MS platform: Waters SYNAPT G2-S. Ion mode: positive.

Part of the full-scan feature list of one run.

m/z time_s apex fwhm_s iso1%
705.505 578 5.4e2 37 -
623.378 578 5.1e2 37 -
427.306 578 4.6e2 37 -
515.350 578 4.5e2 25 -
107.061 578 4.2e2 173 -
308.209 578 4.1e2 20 -
333.335 578 3.7e2 37 -
241.177 578 3.3e2 29 -
160.098 578 3.2e2 98 -
369.261 583 3.5e3 24 -
184.889 583 2.1e3 118 -
282.279 583 1.4e3 17 -
609.362 583 1.2e3 33 -
289.154 583 6.6e2 214 -
495.328 583 5.8e2 37 -
481.313 583 5.8e2 28 -
134.071 583 3.7e2 37 -
279.157 583 3.7e2 44 -
120.081 583 3.2e2 60 -
661.482 583 3.2e2 25 -
284.332 583 2.6e2 49 -
114.067 587 1.7e3 150 -
250.178 587 1.6e3 17 -
282.221 587 1.5e3 49 -
270.279 587 1.5e3 17 -
171.100 587 1.4e3 239 -
343.132 587 1.3e3 44 -
353.266 587 1.1e3 32 -
595.341 587 5.2e2 29 -
262.115 587 5.0e2 32 -
577.245 587 4.9e2 93 -
307.188 587 4.0e2 60 -
313.161 587 3.8e2 45 -
143.960 587 3.6e2 49 -
401.152 587 3.3e2 33 -
147.092 587 2.3e2 24 -
230.143 591 8.9e2 49 -
136.049 591 8.3e2 49 -
285.131 591 6.2e2 110 -
354.287 591 5.4e2 60 -
397.292 591 5.1e2 50 -
221.163 591 4.8e2 187 -
666.829 591 4.2e2 17 -
465.172 591 3.7e2 42 -
190.097 591 3.5e2 52 -
545.401 595 2.8e3 20 -
501.375 595 8.7e2 20 -
252.877 595 8.4e2 80 -
333.152 595 5.2e2 190 -
220.112 595 5.1e2 102 -
125.071 595 4.6e2 227 -
141.068 595 2.7e2 70 -
311.127 600 3.8e3 25 -
327.100 600 1.8e3 20 -
413.323 600 1.8e3 20 -
337.105 600 1.3e3 255 -
457.351 600 1.2e3 49 -
509.342 600 1.1e3 17 -
315.177 600 1.0e3 69 -
405.173 600 9.3e2 53 -
379.114 600 7.2e2 15 -
350.255 600 6.3e2 49 -
136.023 600 6.2e2 80 -
136.088 600 5.4e2 186 -
352.809 600 4.5e2 50 -
382.318 600 4.3e2 32 -
561.359 600 4.2e2 32 -
195.122 600 4.0e2 102 -
294.939 600 3.9e2 25 -
373.220 600 3.7e2 40 -
305.155 600 3.6e2 32 -
675.516 600 3.5e2 24 -
381.262 600 3.2e2 35 -
269.208 600 2.9e2 49 -
182.080 600 2.3e2 37 -
343.075 603 4.7e2 25 -
705.130 603 4.5e2 150 -
533.219 603 4.5e2 167 -
359.205 603 3.0e2 25 -
442.299 603 2.9e2 57 -
128.955 603 2.9e2 32 -
466.317 607 1.6e3 12 -
360.244 607 1.4e3 178 22
304.300 607 6.4e2 227 -
359.107 607 6.3e2 62 -
465.317 607 4.2e2 28 -
259.115 607 4.0e2 57 -
185.889 607 3.6e2 20 -
631.114 607 3.2e2 73 -
405.260 607 2.5e2 32 -
200.863 611 1.4e3 97 -
366.139 611 8.8e2 94 -
339.287 611 8.4e2 28 -
268.851 611 7.3e2 77 -
336.837 611 5.4e2 134 -
540.797 611 4.3e2 48 -
577.370 611 4.1e2 25 -
284.825 611 3.5e2 57 -
303.104 611 2.8e2 28 -
385.235 615 2.2e3 21 -
